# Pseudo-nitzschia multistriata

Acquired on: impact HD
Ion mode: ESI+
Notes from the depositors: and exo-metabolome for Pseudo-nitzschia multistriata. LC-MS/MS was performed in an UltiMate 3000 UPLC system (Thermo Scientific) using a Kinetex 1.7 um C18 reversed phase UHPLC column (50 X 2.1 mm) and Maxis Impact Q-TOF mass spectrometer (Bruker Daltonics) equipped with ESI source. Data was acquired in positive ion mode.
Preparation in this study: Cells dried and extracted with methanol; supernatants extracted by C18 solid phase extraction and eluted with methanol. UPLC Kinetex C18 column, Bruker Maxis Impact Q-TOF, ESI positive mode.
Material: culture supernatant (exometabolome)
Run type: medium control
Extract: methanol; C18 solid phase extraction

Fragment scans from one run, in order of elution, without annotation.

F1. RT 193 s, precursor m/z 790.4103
387.1829 (I=999) 331.1177 (I=601) 409.1647 (I=330) 388.1870 (I=178) 133.0509 (I=147) 437.1883 (I=137) 332.1203 (I=132) 119.0477 (I=123) 183.1467 (I=114) 403.2351 (I=94) 183.0753 (I=94) 149.0638 (I=82) 276.1779 (I=81) 415.2053 (I=78) 177.0846 (I=71) 171.0885 (I=71) 787.4785 (I=70) 155.0370 (I=67) 405.2442 (I=67) 135.0449 (I=64) 479.1942 (I=64) 89.0169 (I=63) 401.2242 (I=57) 788.4691 (I=55) 121.0261 (I=54) 288.2342 (I=53) 335.2048 (I=53) 165.0628 (I=47) 105.0300 (I=47) 220.1069 (I=45) 173.1034 (I=44) 281.1259 (I=43) 409.2825 (I=43) 125.0592 (I=43) 361.2141 (I=43) 137.0613 (I=42)

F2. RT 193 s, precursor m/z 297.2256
175.0828 (I=999) 133.0658 (I=820) 193.0951 (I=758) 221.0940 (I=736) 137.0247 (I=610) 165.0246 (I=553) 100.9822 (I=516) 147.0836 (I=477) 119.0476 (I=453) 121.0634 (I=446) 139.0779 (I=398) 179.0785 (I=346) 109.0614 (I=322) 107.0449 (I=320) 95.0430 (I=315) 137.0609 (I=295) 161.0650 (I=281) 81.0242 (I=236) 135.0818 (I=216) 105.0288 (I=209) 123.0429 (I=208) 151.0788 (I=194) 123.0072 (I=194) 83.0406 (I=193) 93.0265 (I=176) 142.0891 (I=157) 157.0688 (I=152) 165.0971 (I=150) 131.0506 (I=149) 135.0451 (I=149) 123.0789 (I=149) 84.9834 (I=139) 160.0568 (I=137) 153.0228 (I=136) 149.0994 (I=135) 109.0256 (I=125)

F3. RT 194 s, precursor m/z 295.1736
133.0655 (I=999) 119.0475 (I=821) 137.0248 (I=807) 193.0954 (I=760) 147.0840 (I=698) 165.0233 (I=644) 175.0815 (I=595) 179.0781 (I=560) 123.0071 (I=443) 121.0634 (I=442) 151.0783 (I=431) 221.0921 (I=430) 100.9814 (I=409) 105.0284 (I=380) 107.0449 (I=373) 123.0436 (I=372) 161.0650 (I=370) 109.0616 (I=370) 137.0605 (I=367) 93.0272 (I=343) 81.0240 (I=328) 95.0426 (I=325) 153.0232 (I=291) 135.0819 (I=267) 159.0848 (I=256) 123.0798 (I=251) 145.0668 (I=228) 79.0087 (I=224) 83.0406 (I=212) 109.0247 (I=204) 157.0696 (I=200) 125.0584 (I=194) 91.0103 (I=190) 149.0984 (I=182) 194.0971 (I=180) 131.0497 (I=180)

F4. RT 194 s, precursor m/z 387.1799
119.0111 (I=999) 174.9865 (I=234) 331.1171 (I=114) 120.0145 (I=84) 91.0099 (I=52) 113.0208 (I=40) 275.0498 (I=35) 137.0246 (I=35) 231.0555 (I=34)

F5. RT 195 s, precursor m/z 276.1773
164.0401 (I=999) 230.0734 (I=650) 136.0408 (I=555) 220.1097 (I=386) 203.0603 (I=298) 165.0424 (I=119) 232.1476 (I=111) 97.9811 (I=105) 276.1777 (I=104) 231.0775 (I=102) 174.0250 (I=60) 204.0656 (I=52) 202.0533 (I=49) 105.0302 (I=49) 95.0422 (I=46) 260.1467 (I=38) 133.0645 (I=35) 93.0261 (I=34) 119.0470 (I=33) 79.0083 (I=32) 145.0676 (I=31)

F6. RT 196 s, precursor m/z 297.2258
133.0653 (I=999) 109.0603 (I=859) 95.0431 (I=858) 121.0633 (I=793) 107.0448 (I=764) 93.0263 (I=738) 135.0815 (I=663) 149.0988 (I=608) 147.0832 (I=554) 91.0100 (I=527) 119.0476 (I=518) 123.0795 (I=477) 193.0950 (I=456) 81.0238 (I=454) 97.0227 (I=437) 159.0852 (I=401) 105.0292 (I=395) 161.1007 (I=388) 123.0433 (I=371) 131.0499 (I=357) 125.0594 (I=344) 130.1221 (I=344) 79.0075 (I=325) 173.1022 (I=305) 221.0938 (I=270) 254.2285 (I=263) 137.0604 (I=259) 135.0446 (I=250) 145.0672 (I=245) 83.0396 (I=235) 137.0248 (I=233) 165.0984 (I=232) 151.0807 (I=228) 153.0591 (I=220) 189.1355 (I=218) 137.0978 (I=196)

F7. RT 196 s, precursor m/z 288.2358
243.1532 (I=999) 226.1932 (I=242) 271.1507 (I=188) 255.1540 (I=187) 244.1563 (I=153) 213.1028 (I=150) 201.0651 (I=108) 157.0699 (I=108) 228.1295 (I=93) 242.0503 (I=91) 145.0675 (I=85) 173.0669 (I=80) 106.0456 (I=71) 185.1052 (I=65) 200.1294 (I=51) 214.0146 (I=49) 95.0429 (I=46) 175.0825 (I=45) 185.0678 (I=45) 109.0612 (I=44) 105.0290 (I=42) 273.1666 (I=41) 225.1041 (I=41) 227.1793 (I=40) 129.0338 (I=39) 88.0312 (I=37) 272.1562 (I=37) 227.1579 (I=35) 241.1006 (I=34) 133.0661 (I=33) 107.0456 (I=32) 215.0135 (I=30)

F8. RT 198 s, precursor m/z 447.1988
165.0004 (I=999) 353.1755 (I=614) 445.3060 (I=433) 447.1992 (I=333) 297.1086 (I=290) 241.0417 (I=274) 391.1330 (I=209) 147.0832 (I=156) 354.1806 (I=122) 445.2638 (I=91) 94.9826 (I=85) 183.0130 (I=81) 298.1131 (I=70) 143.0515 (I=54) 161.0403 (I=48) 161.0647 (I=47) 123.0426 (I=46) 166.0037 (I=43) 392.1370 (I=42) 133.0651 (I=40) 161.1015 (I=36)

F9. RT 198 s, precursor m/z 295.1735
133.0656 (I=999) 147.0835 (I=771) 209.0919 (I=510) 119.0477 (I=435) 193.0958 (I=340) 161.0653 (I=305) 175.0825 (I=297) 121.0633 (I=229) 105.0287 (I=223) 135.0818 (I=205) 163.0808 (I=186) 177.0989 (I=180) 84.9835 (I=171) 179.0777 (I=164) 173.0664 (I=164) 137.0611 (I=157) 161.1016 (I=155) 145.0672 (I=151) 165.0609 (I=144) 107.0453 (I=143) 123.0429 (I=136) 189.1004 (I=133) 134.0701 (I=126) 109.0610 (I=120) 159.0858 (I=115) 221.0932 (I=112) 203.0811 (I=108) 157.0701 (I=107) 95.0425 (I=104) 93.0271 (I=100) 149.0640 (I=98) 207.1124 (I=86) 199.1214 (I=85) 149.0993 (I=82) 148.0880 (I=81) 171.0872 (I=78)

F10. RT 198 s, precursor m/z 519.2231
369.1715 (I=999) 519.2241 (I=941) 180.9976 (I=880) 463.1585 (I=477) 313.1053 (I=465) 151.0193 (I=433) 370.1749 (I=258) 283.0924 (I=208) 203.0571 (I=185) 227.0237 (I=176) 233.0718 (I=160) 464.1625 (I=127) 83.0040 (I=119) 314.1078 (I=89) 147.0831 (I=79) 199.0107 (I=77) 174.9866 (I=70) 517.3167 (I=55) 182.0014 (I=52) 257.0378 (I=44) 284.0952 (I=43) 231.0560 (I=34) 239.0270 (I=32) 319.1208 (I=31)

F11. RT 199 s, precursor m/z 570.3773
133.0502 (I=999) 276.1782 (I=994) 161.0656 (I=788) 89.0159 (I=561) 277.1636 (I=502) 177.0842 (I=464) 259.1497 (I=442) 203.0811 (I=363) 220.1092 (I=349) 209.0996 (I=314) 371.2201 (I=278) 234.1622 (I=261) 217.1334 (I=231) 295.1746 (I=211) 231.1516 (I=209) 221.0962 (I=200) 123.0444 (I=150) 278.1637 (I=144) 175.0819 (I=141) 317.1590 (I=136) 283.1588 (I=117) 249.1638 (I=108) 165.0605 (I=104) 179.0813 (I=99) 567.3409 (I=97) 193.0977 (I=96) 97.0585 (I=95) 260.1552 (I=94) 163.0804 (I=92) 327.1879 (I=90) 105.0301 (I=90) 147.0829 (I=88) 109.0258 (I=87) 162.0726 (I=83) 207.0755 (I=81) 204.0857 (I=80)

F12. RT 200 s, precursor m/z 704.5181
133.0503 (I=999) 89.0157 (I=493) 177.0834 (I=456) 283.1579 (I=121) 327.1873 (I=103) 239.1272 (I=97) 221.1147 (I=90) 704.5166 (I=76) 134.0541 (I=74) 195.0957 (I=73) 371.2162 (I=61) 175.0672 (I=54) 86.9997 (I=47) 131.0342 (I=45) 178.0871 (I=45) 687.4910 (I=44) 415.2457 (I=35) 151.0634 (I=34) 265.1449 (I=32) 90.0192 (I=31)

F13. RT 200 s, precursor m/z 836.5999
133.0504 (I=999) 177.0838 (I=407) 89.0157 (I=393) 836.6017 (I=146) 387.1815 (I=121) 483.1984 (I=98) 327.1886 (I=88) 134.0529 (I=78) 371.2166 (I=75) 175.0667 (I=67) 415.2486 (I=64) 221.1131 (I=62) 461.2151 (I=58) 481.2257 (I=58) 86.9982 (I=54) 145.0663 (I=44) 155.0435 (I=42) 178.0866 (I=39) 239.1253 (I=38) 151.0691 (I=36) 265.1421 (I=33) 283.1554 (I=32) 459.2762 (I=30)

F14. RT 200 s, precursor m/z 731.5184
133.0500 (I=999) 89.0157 (I=541) 177.0832 (I=343) 131.0349 (I=205) 117.0526 (I=108) 729.4498 (I=80) 175.1039 (I=75) 86.9992 (I=72) 134.0529 (I=65) 221.1143 (I=62) 283.1559 (I=60) 327.1870 (I=55) 239.1285 (I=53) 387.1830 (I=49) 102.9995 (I=42) 461.2143 (I=41) 175.0674 (I=39) 415.2440 (I=37) 233.1519 (I=36) 195.0976 (I=34) 371.2177 (I=33) 90.0192 (I=30)

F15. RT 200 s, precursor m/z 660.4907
133.0502 (I=999) 89.0157 (I=517) 177.0830 (I=441) 283.1577 (I=111) 239.1273 (I=95) 327.1872 (I=88) 195.0968 (I=69) 134.0537 (I=68) 221.1145 (I=67) 131.0346 (I=57) 86.9999 (I=54) 371.2150 (I=49) 175.0673 (I=45) 151.0639 (I=42) 660.4909 (I=38) 178.0867 (I=38) 415.2470 (I=37) 102.9980 (I=36) 643.4634 (I=35) 459.2749 (I=32)

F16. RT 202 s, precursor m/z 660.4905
133.0504 (I=999) 89.0160 (I=541) 177.0840 (I=459) 131.0344 (I=124) 87.0000 (I=117) 371.1859 (I=114) 102.9987 (I=106) 415.2474 (I=102) 221.1149 (I=99) 313.1059 (I=75) 283.1615 (I=71) 175.0680 (I=70) 147.0829 (I=68) 134.0541 (I=63) 227.1776 (I=61) 239.1287 (I=61) 643.4647 (I=60) 315.1215 (I=59) 657.3740 (I=51) 371.2241 (I=51) 331.1174 (I=51) 393.1714 (I=49) 660.4845 (I=47) 90.0194 (I=45) 111.0774 (I=45) 387.1862 (I=41) 123.0413 (I=40) 381.1349 (I=38) 107.0291 (I=36) 353.2064 (I=36) 416.2479 (I=35) 123.0815 (I=34) 109.0621 (I=33) 327.1940 (I=33) 459.2778 (I=32) 195.0992 (I=32)

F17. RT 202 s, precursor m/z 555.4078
133.0500 (I=999) 89.0160 (I=813) 553.3340 (I=565) 186.0853 (I=375) 177.0838 (I=315) 119.0107 (I=233) 200.1760 (I=184) 123.0426 (I=125) 131.0349 (I=123) 109.0610 (I=121) 134.0535 (I=120) 87.0014 (I=113) 97.0593 (I=112) 195.1038 (I=98) 102.9978 (I=96) 148.9900 (I=95) 239.1289 (I=93) 315.1241 (I=93) 135.0476 (I=89) 121.0630 (I=88) 99.0023 (I=87) 315.1838 (I=86) 137.0614 (I=80) 327.1874 (I=76) 90.0191 (I=74) 145.0678 (I=74) 147.0828 (I=74) 135.0812 (I=74) 185.1045 (I=72) 205.0958 (I=70) 171.0714 (I=70) 119.0485 (I=69) 261.1691 (I=68) 293.1923 (I=67) 227.1767 (I=66) 111.0791 (I=66)

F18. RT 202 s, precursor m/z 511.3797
509.3059 (I=999) 133.0502 (I=768) 144.0141 (I=631) 89.0160 (I=599) 295.2101 (I=435) 123.0430 (I=340) 200.1751 (I=242) 138.0914 (I=227) 177.0845 (I=221) 87.0003 (I=163) 256.1349 (I=139) 123.0785 (I=133) 159.0855 (I=120) 227.1766 (I=120) 121.0630 (I=115) 135.0454 (I=114) 125.0586 (I=108) 199.1408 (I=105) 179.0792 (I=102) 315.1798 (I=102) 97.0588 (I=96) 91.0097 (I=90) 111.0781 (I=88) 296.2103 (I=84) 141.0578 (I=84) 267.2150 (I=83) 239.1260 (I=82) 163.0785 (I=82) 111.0400 (I=80) 81.0260 (I=79) 277.2013 (I=78) 109.0612 (I=77) 165.0972 (I=75) 187.0840 (I=74) 142.0906 (I=70) 119.0458 (I=70)

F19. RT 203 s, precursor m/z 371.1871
174.9862 (I=999) 315.1206 (I=440) 259.0533 (I=146) 231.0556 (I=133) 192.9990 (I=87) 324.3120 (I=83) 316.1239 (I=72) 175.9898 (I=71) 147.0833 (I=51) 229.0392 (I=31)

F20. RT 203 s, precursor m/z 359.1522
105.0291 (I=999) 245.0749 (I=735) 357.2495 (I=579) 323.1287 (I=311) 217.0772 (I=285) 218.0481 (I=257) 232.0658 (I=191) 219.0548 (I=181) 204.0675 (I=156) 281.1140 (I=152) 305.1170 (I=140) 295.1309 (I=137) 246.0787 (I=136) 219.0921 (I=125) 191.0582 (I=124) 104.9931 (I=97) 203.0586 (I=94) 280.1062 (I=93) 91.0104 (I=93) 231.0574 (I=89) 106.0327 (I=80) 308.1029 (I=71) 324.1318 (I=70) 202.0516 (I=68) 103.0132 (I=63) 218.0808 (I=57) 193.0746 (I=51) 205.0741 (I=47) 255.0969 (I=46) 233.0679 (I=40) 221.0711 (I=40) 306.1201 (I=39) 266.0878 (I=39) 282.1184 (I=37) 192.0628 (I=36) 115.0152 (I=35)

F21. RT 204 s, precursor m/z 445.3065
445.3067 (I=999) 443.2909 (I=229) 315.1170 (I=31) 123.0783 (I=23) 174.9846 (I=19) 109.0610 (I=18) 145.0668 (I=17) 123.0428 (I=15) 121.0642 (I=14) 159.0856 (I=13) 331.1183 (I=12) 147.0841 (I=11) 157.0687 (I=11) 81.0234 (I=11) 124.0792 (I=10) 161.1015 (I=10) 95.0443 (I=10) 173.1013 (I=10) 149.0643 (I=10) 161.0649 (I=9) 383.2845 (I=9) 173.0662 (I=9) 119.0470 (I=8) 175.0819 (I=8) 349.0871 (I=8) 117.0309 (I=8) 164.9984 (I=8) 135.0447 (I=8) 442.2793 (I=8) 97.0215 (I=7) 187.1202 (I=7) 163.1175 (I=7) 93.0274 (I=7) 135.0814 (I=7)

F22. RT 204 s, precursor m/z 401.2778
401.2784 (I=999) 399.2627 (I=116) 174.9867 (I=66) 149.0633 (I=47) 293.0188 (I=37) 349.0844 (I=37) 121.0266 (I=31) 149.0993 (I=23) 119.0102 (I=23) 261.0938 (I=21) 123.0792 (I=20) 123.0432 (I=19) 121.0633 (I=18) 147.0837 (I=17) 95.0424 (I=16) 296.2817 (I=14) 145.0692 (I=13) 133.0644 (I=13) 109.0621 (I=11) 135.0811 (I=11) 125.0603 (I=11) 118.9862 (I=10) 157.0679 (I=10) 283.2495 (I=10) 159.0861 (I=9) 107.0456 (I=9) 81.0236 (I=9) 133.0302 (I=9) 231.0571 (I=9) 93.0235 (I=9) 161.0638 (I=9) 181.0899 (I=8) 227.0229 (I=8) 119.0476 (I=8) 131.0504 (I=8) 137.0622 (I=8)

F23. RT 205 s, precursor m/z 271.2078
95.0424 (I=999) 109.0612 (I=812) 107.0455 (I=620) 123.0787 (I=439) 135.0824 (I=383) 81.0243 (I=349) 93.0259 (I=348) 131.0498 (I=303) 149.0995 (I=303) 147.0867 (I=289) 105.0293 (I=278) 119.0485 (I=275) 133.0658 (I=266) 79.0075 (I=255) 161.0996 (I=248) 83.0410 (I=238) 91.0122 (I=217) 151.1145 (I=199) 175.1190 (I=191) 121.0636 (I=189) 98.9419 (I=187) 133.0300 (I=183) 137.0974 (I=177) 100.9464 (I=173) 207.1836 (I=163) 67.0036 (I=159) 97.0230 (I=159) 111.0406 (I=136) 113.0558 (I=133) 197.1066 (I=132) 153.0954 (I=118) 143.0494 (I=117) 235.1840 (I=114) 135.0452 (I=113) 157.0722 (I=112) 139.0771 (I=111)

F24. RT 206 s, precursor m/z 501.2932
113.0564 (I=999) 445.3043 (I=156) 114.0608 (I=134) 95.0423 (I=129) 109.0602 (I=103) 217.0769 (I=101) 499.2985 (I=99) 107.0436 (I=88) 499.2665 (I=87) 165.0613 (I=69) 123.0811 (I=68) 157.0704 (I=65) 159.0855 (I=65) 187.1206 (I=64) 151.0769 (I=63) 165.0965 (I=61) 89.0157 (I=60) 331.1112 (I=60) 121.0274 (I=60) 119.0480 (I=59) 275.1804 (I=58) 104.9936 (I=57) 123.0441 (I=57) 133.0285 (I=55) 147.0840 (I=54) 445.1483 (I=54) 102.9987 (I=53) 177.0979 (I=52) 163.0775 (I=52) 135.0439 (I=51) 133.0533 (I=51) 189.0988 (I=50) 207.1118 (I=50) 137.0613 (I=48) 161.0669 (I=48) 125.0594 (I=48)

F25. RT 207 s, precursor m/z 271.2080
95.0429 (I=999) 109.0609 (I=646) 81.0237 (I=507) 147.0838 (I=377) 135.0822 (I=357) 93.0261 (I=355) 105.0294 (I=334) 133.0654 (I=328) 91.0110 (I=299) 85.0192 (I=283) 123.0793 (I=278) 121.0634 (I=277) 83.0403 (I=277) 79.0080 (I=272) 137.0966 (I=261) 99.0377 (I=232) 67.0052 (I=218) 161.1009 (I=210) 107.0432 (I=205) 100.9465 (I=165) 97.0594 (I=160) 69.0204 (I=159) 119.0486 (I=137) 125.0220 (I=130) 149.1002 (I=123) 151.1157 (I=122) 217.1725 (I=121) 207.1841 (I=113) 98.9412 (I=110) 96.0464 (I=110) 113.0572 (I=102) 97.0212 (I=100) 145.0683 (I=90) 137.0607 (I=85) 111.0409 (I=84) 82.0266 (I=83)

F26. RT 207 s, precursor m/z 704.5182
133.0502 (I=999) 89.0155 (I=562) 177.0836 (I=559) 277.1984 (I=518) 233.1677 (I=305) 327.1983 (I=156) 691.4644 (I=150) 704.5203 (I=144) 221.1156 (I=129) 185.1633 (I=108) 321.2289 (I=105) 85.0559 (I=93) 117.0528 (I=89) 165.0596 (I=89) 229.1943 (I=88) 141.1302 (I=85) 687.4914 (I=81) 175.0668 (I=71) 209.0929 (I=69) 259.1878 (I=66) 147.0472 (I=66) 121.0276 (I=66) 273.2216 (I=64) 316.2705 (I=63) 134.0542 (I=60) 131.0337 (I=59) 87.0002 (I=58) 149.0639 (I=44) 265.1455 (I=42) 191.0793 (I=39) 178.0863 (I=37) 167.0745 (I=37) 688.4979 (I=36) 278.2010 (I=36) 211.1090 (I=35) 234.1712 (I=35)

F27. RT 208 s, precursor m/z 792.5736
277.1979 (I=999) 133.0501 (I=923) 233.1671 (I=643) 177.0837 (I=497) 89.0159 (I=366) 165.0610 (I=230) 117.0532 (I=221) 321.2282 (I=181) 779.5194 (I=172) 175.1030 (I=166) 147.0464 (I=165) 121.0262 (I=155) 221.1153 (I=119) 131.0346 (I=116) 175.0675 (I=114) 259.1877 (I=101) 393.0757 (I=95) 316.2715 (I=92) 209.0922 (I=91) 278.2011 (I=85) 191.0788 (I=84) 449.1418 (I=80) 149.0621 (I=79) 234.1723 (I=79) 86.9994 (I=76) 167.0757 (I=66) 193.0947 (I=64) 309.1745 (I=51) 780.5254 (I=50) 735.4865 (I=47) 235.1107 (I=44) 106.0455 (I=44) 211.1097 (I=44) 231.1521 (I=43) 327.1974 (I=42) 275.2201 (I=40)

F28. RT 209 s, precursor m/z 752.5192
277.1981 (I=999) 133.0504 (I=668) 177.0831 (I=605) 89.0157 (I=549) 233.1681 (I=523) 752.5178 (I=310) 278.2021 (I=230) 121.0254 (I=220) 191.0814 (I=156) 147.0479 (I=152) 165.0612 (I=151) 131.0356 (I=141) 86.9991 (I=138) 209.0932 (I=125) 321.2285 (I=123) 149.0639 (I=122) 654.3154 (I=96) 255.1437 (I=89) 122.0316 (I=81) 159.0842 (I=79) 691.4583 (I=78) 193.0962 (I=77) 221.1095 (I=77) 134.0551 (I=66) 211.1045 (I=65) 109.0594 (I=64) 750.5035 (I=63) 178.0902 (I=62) 135.0465 (I=62) 125.0575 (I=61) 372.3370 (I=61) 115.0364 (I=61) 735.4837 (I=61) 145.0661 (I=60) 259.1823 (I=59) 119.0478 (I=58)

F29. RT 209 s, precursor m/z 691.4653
277.1975 (I=999) 233.1674 (I=898) 133.0499 (I=739) 89.0160 (I=588) 165.0610 (I=492) 147.0470 (I=309) 177.0834 (I=302) 121.0272 (I=249) 278.2035 (I=220) 234.1696 (I=185) 149.0634 (I=125) 163.0805 (I=117) 86.9999 (I=116) 227.1041 (I=114) 209.0916 (I=98) 131.0345 (I=89) 159.0865 (I=76) 275.2193 (I=73) 321.2258 (I=64) 166.0639 (I=61) 134.0524 (I=60) 259.1825 (I=58) 191.0812 (I=56) 691.4732 (I=55) 167.0785 (I=53) 375.2005 (I=50) 221.1153 (I=48) 135.0784 (I=46) 95.0425 (I=46) 211.1087 (I=45) 178.0988 (I=44) 303.2086 (I=44) 175.0648 (I=43) 279.1423 (I=43) 173.0670 (I=41) 221.1339 (I=41)

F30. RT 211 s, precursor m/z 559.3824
233.1687 (I=999) 277.1974 (I=604) 133.0499 (I=547) 121.0270 (I=489) 89.0153 (I=459) 165.0614 (I=298) 147.0467 (I=270) 234.1714 (I=236) 559.3785 (I=181) 149.0633 (I=142) 278.2011 (I=130) 177.0925 (I=124) 209.0919 (I=87) 122.0310 (I=85) 109.0617 (I=81) 119.0106 (I=80) 121.0625 (I=79) 163.0794 (I=78) 387.1835 (I=73) 191.0813 (I=72) 166.0613 (I=69) 259.1895 (I=62) 155.0734 (I=61) 167.0746 (I=61) 134.0554 (I=60) 131.0441 (I=59) 221.1170 (I=55) 233.1335 (I=50) 331.1151 (I=49) 148.0514 (I=49) 557.3053 (I=48) 107.0314 (I=48) 175.0808 (I=48) 118.0384 (I=47) 178.0872 (I=47) 217.1434 (I=47)

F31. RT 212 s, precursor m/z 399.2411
121.0271 (I=999) 199.0469 (I=506) 98.9418 (I=481) 165.0606 (I=430) 233.1679 (I=343) 397.2843 (I=320) 271.1342 (I=318) 142.9768 (I=214) 89.0154 (I=190) 101.0557 (I=183) 93.0265 (I=171) 397.2484 (I=146) 119.0473 (I=144) 133.0518 (I=134) 124.9624 (I=132) 285.1086 (I=114) 83.0399 (I=108) 209.0949 (I=103) 123.0427 (I=100) 299.1459 (I=90) 107.0443 (I=89) 147.0458 (I=89) 119.0105 (I=87) 105.0031 (I=73) 81.0243 (I=70) 91.0114 (I=69) 211.1305 (I=68) 173.0492 (I=67) 159.0865 (I=67) 109.0613 (I=66) 123.0789 (I=65) 210.1253 (I=63) 256.1348 (I=56) 234.1712 (I=54) 95.0426 (I=54) 161.1017 (I=53)

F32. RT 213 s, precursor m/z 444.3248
121.0268 (I=999) 165.0603 (I=653) 233.1671 (I=637) 315.1650 (I=579) 133.0505 (I=411) 277.1979 (I=357) 89.0160 (I=262) 147.0467 (I=240) 121.0635 (I=137) 441.2808 (I=132) 234.1712 (I=125) 163.0810 (I=118) 442.2785 (I=114) 123.0427 (I=107) 209.0930 (I=105) 427.2947 (I=99) 109.0615 (I=97) 316.1689 (I=95) 93.0266 (I=93) 135.0435 (I=83) 271.1340 (I=83) 137.0621 (I=81) 357.2453 (I=80) 278.2029 (I=79) 227.1103 (I=77) 123.0797 (I=75) 217.0791 (I=75) 149.0988 (I=67) 119.0477 (I=65) 151.0779 (I=65) 385.2748 (I=63) 133.0304 (I=63) 177.0912 (I=62) 107.0454 (I=61) 275.0909 (I=58) 231.0646 (I=58)

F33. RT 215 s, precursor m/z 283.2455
107.0451 (I=999) 135.0814 (I=924) 95.0429 (I=907) 93.0267 (I=786) 121.0639 (I=765) 149.0998 (I=730) 83.0401 (I=699) 109.0609 (I=669) 81.0245 (I=576) 97.0219 (I=552) 97.0589 (I=467) 111.0411 (I=393) 79.0073 (I=348) 123.0786 (I=320) 139.0778 (I=312) 69.0209 (I=280) 163.1183 (I=254) 153.0945 (I=246) 91.0104 (I=230) 125.0587 (I=225) 111.0781 (I=196) 167.1128 (I=179) 94.0309 (I=176) 247.2219 (I=174) 83.0035 (I=154) 205.1720 (I=145) 177.1349 (I=140) 126.0024 (I=135) 191.1519 (I=130) 85.0561 (I=126) 119.0479 (I=125) 136.0858 (I=122) 137.0961 (I=114) 147.0827 (I=106) 108.0494 (I=105) 67.0051 (I=100)

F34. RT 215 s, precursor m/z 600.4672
133.0502 (I=999) 89.0155 (I=553) 177.0830 (I=503) 283.2459 (I=369) 265.2337 (I=300) 415.2452 (I=233) 247.2215 (I=190) 279.2124 (I=168) 597.3456 (I=92) 86.9997 (I=92) 121.0634 (I=87) 416.2498 (I=78) 183.1092 (I=76) 134.0535 (I=74) 135.0813 (I=71) 284.2496 (I=71) 221.1138 (I=64) 299.2441 (I=63) 149.0978 (I=58) 167.1118 (I=57) 181.1309 (I=55) 178.0878 (I=54) 283.1580 (I=53) 598.3452 (I=53) 131.0339 (I=53) 266.2374 (I=51) 171.1085 (I=51) 371.2188 (I=50) 85.0563 (I=50) 455.1331 (I=50) 111.0782 (I=49) 289.1429 (I=49) 213.1596 (I=46) 205.1662 (I=46) 163.1184 (I=44) 233.1673 (I=43)

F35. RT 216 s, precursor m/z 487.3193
487.3197 (I=999) 485.3057 (I=112) 429.3112 (I=110) 233.1679 (I=77) 121.0278 (I=65) 277.1991 (I=63) 165.0604 (I=59) 133.0501 (I=57) 319.1224 (I=56) 359.1947 (I=40) 471.3210 (I=37) 89.0155 (I=32) 430.3130 (I=29) 147.0470 (I=26) 485.1645 (I=26) 261.1106 (I=19) 209.0930 (I=17) 427.2916 (I=15) 109.0599 (I=14) 93.0282 (I=13) 278.2018 (I=13) 155.0741 (I=13) 119.0479 (I=13) 177.0854 (I=13) 113.0566 (I=13) 159.0867 (I=12) 135.0799 (I=12) 95.0445 (I=11) 121.0624 (I=11) 320.1237 (I=10) 123.0421 (I=10) 196.1161 (I=10) 472.3278 (I=10) 234.1735 (I=10) 111.0415 (I=9) 360.1997 (I=9)

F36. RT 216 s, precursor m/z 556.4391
133.0505 (I=999) 89.0153 (I=491) 177.0840 (I=401) 371.2187 (I=382) 327.1887 (I=98) 123.0786 (I=80) 221.1148 (I=74) 554.3173 (I=73) 134.0545 (I=72) 553.3107 (I=63) 554.3570 (I=61) 119.0117 (I=60) 372.2181 (I=60) 173.1250 (I=59) 553.3516 (I=58) 85.0557 (I=57) 123.0429 (I=54) 159.0830 (I=53) 233.1689 (I=49) 179.0877 (I=48) 117.0524 (I=48) 239.1268 (I=39) 333.1798 (I=38) 147.0831 (I=36) 340.3063 (I=35) 144.0444 (I=35) 69.0197 (I=34) 151.0629 (I=33) 189.1043 (I=33) 129.0325 (I=32) 175.0681 (I=32) 277.2003 (I=32)

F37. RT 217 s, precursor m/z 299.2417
95.0426 (I=999) 109.0613 (I=818) 81.0238 (I=481) 123.0792 (I=375) 121.0637 (I=306) 135.0818 (I=298) 83.0396 (I=285) 97.0591 (I=249) 107.0446 (I=236) 133.0656 (I=227) 93.0274 (I=226) 137.0975 (I=198) 147.0837 (I=189) 85.0201 (I=182) 149.0984 (I=180) 99.0391 (I=177) 163.1170 (I=176) 67.0056 (I=176) 69.0208 (I=170) 105.0288 (I=169) 151.1153 (I=168) 161.1013 (I=155) 79.0074 (I=147) 111.0768 (I=140) 165.1342 (I=137) 116.0317 (I=133) 119.0474 (I=133) 235.2216 (I=120) 189.1353 (I=115) 263.2146 (I=108) 113.0570 (I=102) 91.0115 (I=94) 141.0935 (I=92) 96.0472 (I=88) 110.0652 (I=78) 123.0426 (I=77)

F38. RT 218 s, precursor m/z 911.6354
133.0503 (I=999) 911.6357 (I=652) 177.0833 (I=590) 89.0157 (I=577) 908.6600 (I=549) 909.6456 (I=452) 257.2279 (I=214) 221.1146 (I=164) 301.2587 (I=143) 891.6343 (I=134) 169.1647 (I=134) 213.1969 (I=132) 117.0517 (I=130) 175.0673 (I=90) 134.0539 (I=90) 892.6332 (I=89) 131.0354 (I=80) 178.0875 (I=75) 86.9998 (I=71) 85.0565 (I=66) 99.0749 (I=65) 113.0929 (I=62) 161.0859 (I=55) 309.1770 (I=48) 353.2050 (I=47) 135.0656 (I=43) 265.1435 (I=43) 258.2308 (I=43) 302.2606 (I=42) 219.0970 (I=36) 127.1121 (I=36) 111.0771 (I=36) 397.2354 (I=36) 90.0192 (I=35) 97.0589 (I=31)

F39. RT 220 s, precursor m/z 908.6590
133.0498 (I=999) 89.0152 (I=420) 117.0521 (I=386) 115.0367 (I=356) 177.0833 (I=320) 908.6602 (I=309) 175.1028 (I=273) 257.2272 (I=255) 169.1643 (I=211) 213.1955 (I=185) 301.2593 (I=144) 145.0690 (I=138) 826.5563 (I=125) 905.5502 (I=125) 546.4887 (I=118) 155.0734 (I=112) 825.5621 (I=111) 149.0644 (I=109) 233.1320 (I=109) 165.0643 (I=102) 151.0805 (I=100) 459.2827 (I=96) 906.5360 (I=96) 265.1436 (I=95) 99.0023 (I=91) 107.0442 (I=90) 221.1190 (I=90) 191.1144 (I=89) 207.1121 (I=88) 481.3062 (I=88) 309.1689 (I=85) 536.2237 (I=85) 906.6362 (I=85) 475.3396 (I=84) 116.0396 (I=83) 403.2380 (I=82)

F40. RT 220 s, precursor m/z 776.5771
133.0503 (I=999) 89.0155 (I=577) 177.0832 (I=526) 776.5774 (I=351) 257.2279 (I=183) 169.1651 (I=154) 759.5511 (I=149) 221.1145 (I=121) 117.0524 (I=120) 213.1971 (I=119) 85.0559 (I=89) 301.2570 (I=89) 760.5526 (I=71) 131.0344 (I=65) 86.9998 (I=59) 178.0865 (I=58) 113.0933 (I=58) 175.0676 (I=53) 134.0535 (I=50) 265.1455 (I=49) 99.0747 (I=48) 71.0370 (I=48) 161.0870 (I=43) 258.2320 (I=41) 309.1741 (I=34) 127.1119 (I=33) 90.0196 (I=32) 591.3582 (I=32)
